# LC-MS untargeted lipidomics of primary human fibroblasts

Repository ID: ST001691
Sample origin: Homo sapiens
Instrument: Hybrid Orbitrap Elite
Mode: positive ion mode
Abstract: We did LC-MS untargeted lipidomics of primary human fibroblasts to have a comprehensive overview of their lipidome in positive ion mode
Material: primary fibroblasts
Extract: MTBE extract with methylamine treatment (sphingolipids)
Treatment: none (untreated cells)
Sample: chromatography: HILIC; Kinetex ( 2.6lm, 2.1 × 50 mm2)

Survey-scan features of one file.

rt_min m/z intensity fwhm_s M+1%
1.75 303.228 9.2e3 7 -
1.75 273.167 9.1e3 9 -
1.75 283.098 8.4e3 16 -
1.75 399.068 7.7e3 10 -
1.75 658.510 7.6e3 3 -
1.75 297.298 6.6e3 17 -
1.75 685.203 6.1e3 12 -
1.75 413.362 6.0e3 11 -
1.75 582.593 5.6e3 26 -
1.75 429.404 4.5e3 9 -
1.75 389.301 4.3e3 9 -
1.76 234.222 1.4e4 32 -
1.76 273.217 1.3e4 5 -
1.76 206.243 1.2e4 5 -
1.76 522.426 1.1e4 15 -
1.76 304.259 8.1e3 5 -
1.76 264.171 7.5e3 4 -
1.76 205.086 7.3e3 20 -
1.76 425.363 5.7e3 12 -
1.76 429.340 4.4e3 5 -
1.76 367.267 4.0e3 6 -
1.77 224.105 2.4e4 3 -
1.77 315.239 1.7e4 4 -
1.77 355.259 1.2e4 13 -
1.77 289.274 1.1e4 38 -
1.77 254.196 8.4e3 5 -
1.77 502.374 8.2e3 16 -
1.77 389.345 5.9e3 19 -
1.77 628.499 5.7e3 16 -
1.77 372.223 5.7e3 7 -
1.77 310.310 5.4e3 9 -
1.77 640.442 4.4e3 10 -
1.77 626.462 4.3e3 9 -
1.77 276.269 4.2e3 9 -
1.79 722.510 1.4e4 16 -
1.79 289.212 1.2e4 8 -
1.79 407.206 1.2e4 17 -
1.79 472.436 8.2e3 23 -
1.79 214.144 7.6e3 7 -
1.79 568.457 7.1e3 12 -
1.79 360.113 6.7e3 10 -
1.79 276.228 5.6e3 6 -
1.79 628.442 5.3e3 5 -
1.79 656.582 5.0e3 9 -
1.80 201.162 1.7e4 3 -
1.80 458.420 1.6e4 14 -
1.80 856.708 1.6e4 5 -
1.80 857.712 1.5e4 5 -
1.80 463.316 1.1e4 10 -
1.80 240.181 1.1e4 15 -
1.80 535.838 8.9e3 15 -
1.80 244.206 8.6e3 30 -
1.80 223.142 7.4e3 7 -
1.80 792.605 6.7e3 5 -
1.80 236.165 6.2e3 16 -
1.80 356.279 5.4e3 12 -
1.80 297.242 4.7e3 10 -
1.80 808.739 4.5e3 9 -
1.82 388.233 2.5e4 8 23
1.82 517.374 1.4e4 6 -
1.82 546.399 1.2e4 10 -
1.82 570.400 9.2e3 12 -
1.82 456.331 7.5e3 3 -
1.82 393.291 7.5e3 5 -
1.82 335.279 5.4e3 7 -
1.82 642.457 5.2e3 10 -
1.82 381.311 4.4e3 4 -
1.83 281.222 2.2e4 7 -
1.83 251.047 2.0e4 117 -
1.83 489.343 1.5e4 5 41
1.83 470.811 8.6e3 12 -
1.83 560.415 8.4e3 5 -
1.83 424.353 5.3e3 5 -
1.83 568.478 4.3e3 4 -
1.83 330.190 3.8e3 5 -
1.84 206.190 2.4e4 28 -
1.84 430.389 2.4e4 12 -
1.84 761.513 2.1e4 6 37
1.84 255.207 1.5e4 5 -
1.84 377.218 1.2e4 6 -
1.84 299.233 1.2e4 10 -
1.84 508.410 8.2e3 12 -
1.84 907.259 7.5e3 7 -
1.84 388.269 6.9e3 6 -
1.84 389.269 6.6e3 10 -
1.84 357.263 6.1e3 12 -
1.84 794.723 4.4e3 4 -
1.84 526.837 4.4e3 7 -
1.86 217.107 1.4e4 8 -
1.86 301.248 1.1e4 5 -
1.86 299.258 6.2e3 16 -
1.86 234.134 6.1e3 11 -
1.86 284.233 5.6e3 4 -
1.86 308.222 5.2e3 7 -
1.86 283.175 5.0e3 4 -
1.87 540.389 7.9e3 90 -
1.87 284.295 7.0e3 11 -
1.87 353.280 6.5e3 16 -
1.87 796.739 6.2e3 8 -
1.87 446.311 5.8e3 17 -
1.87 547.399 5.3e3 22 -
1.87 682.487 4.7e3 7 -
1.88 484.363 1.2e4 30 -
1.88 286.958 9.0e3 26 -
1.88 824.770 7.9e3 29 50
1.88 244.191 7.8e3 17 -
1.88 431.392 7.3e3 11 -
1.88 417.377 6.7e3 17 -
1.88 586.395 6.4e3 14 -
1.88 458.311 5.9e3 12 -
1.88 363.253 5.8e3 22 -
1.88 310.310 5.6e3 8 -
1.88 474.306 5.1e3 7 -
1.90 388.394 8.8e3 31 -
1.90 906.260 8.7e3 7 -
1.90 268.238 8.2e3 6 -
1.90 512.431 6.9e3 5 -
1.90 246.170 6.4e3 4 -
1.90 810.755 6.0e3 7 -
1.91 275.197 1.6e4 7 -
1.91 262.253 1.2e4 10 -
1.91 306.300 9.5e3 38 -
1.91 554.462 8.2e3 8 -
1.91 301.223 7.3e3 7 -
1.91 400.097 7.2e3 8 -
1.91 836.770 6.3e3 13 -
1.91 474.342 6.1e3 8 -
1.91 433.331 5.7e3 8 -
1.91 283.283 5.5e3 7 -
1.91 222.185 5.0e3 6 -
1.91 906.849 4.9e3 9 -
1.93 321.254 1.1e4 15 -
1.93 556.420 1.1e4 12 -
1.93 343.270 9.0e3 7 -
1.93 353.252 8.3e3 35 -
1.93 509.404 7.8e3 4 -
1.93 823.758 7.2e3 10 -
1.93 325.249 7.1e3 15 -
1.93 688.521 6.8e3 13 -
1.93 233.071 6.5e3 17 -
1.93 402.285 6.1e3 6 -
1.93 402.094 5.7e3 19 -
1.93 283.202 5.4e3 7 -
1.93 377.269 4.7e3 7 -
1.93 363.172 4.4e3 16 -
1.94 250.180 2.1e4 5 -
1.94 245.197 1.7e4 3 -
1.94 232.202 1.2e4 7 -
1.94 287.233 1.2e4 5 -
1.94 397.342 7.5e3 12 -
1.94 535.519 7.2e3 12 -
1.94 214.155 7.1e3 5 -
1.94 225.160 5.8e3 4 -
1.94 268.264 5.6e3 21 -
1.94 446.347 3.9e3 6 -
1.95 416.373 2.1e4 62 -
1.95 269.222 8.4e3 6 -
1.95 225.196 7.8e3 27 -
1.95 336.311 7.7e3 85 -
1.95 249.206 7.7e3 7 -
1.95 271.227 7.6e3 26 -
1.95 584.452 7.4e3 17 -
1.95 352.306 7.4e3 13 -
1.95 300.228 7.1e3 7 -
1.95 393.291 6.8e3 11 -
1.95 560.379 5.3e3 8 -
1.95 572.379 4.4e3 7 -
1.97 374.063 7.5e3 23 -
1.97 477.368 7.4e3 38 -
1.97 448.290 6.7e3 24 -
1.97 388.254 4.7e3 8 -
1.97 283.175 4.6e3 10 -
1.98 345.134 1.9e4 8 -
1.98 291.243 1.5e4 11 -
1.98 520.436 1.0e4 28 -
1.98 824.771 6.0e3 8 -
1.98 441.332 5.9e3 7 -
1.98 487.382 5.6e3 16 -
1.99 260.233 2.3e4 7 -
1.99 494.395 1.5e4 12 -
1.99 400.306 1.1e4 45 -
1.99 262.074 9.5e3 21 -
1.99 314.255 9.2e3 6 -
1.99 300.202 7.2e3 7 -
1.99 207.159 7.0e3 39 -
1.99 264.196 6.7e3 7 -
1.99 327.253 6.4e3 21 -
1.99 356.191 5.7e3 10 -
1.99 328.196 5.6e3 7 -
1.99 357.286 4.9e3 7 -
1.99 624.447 4.7e3 10 -
2.01 900.735 1.5e4 4 42
2.01 470.347 1.3e4 5 -
2.01 270.218 6.8e3 7 -
2.01 628.442 6.0e3 7 -
2.01 372.223 5.9e3 21 -
2.01 782.723 5.4e3 4 -
2.01 479.457 5.2e3 10 -
2.02 368.264 8.3e3 26 -
2.02 254.223 8.1e3 6 -
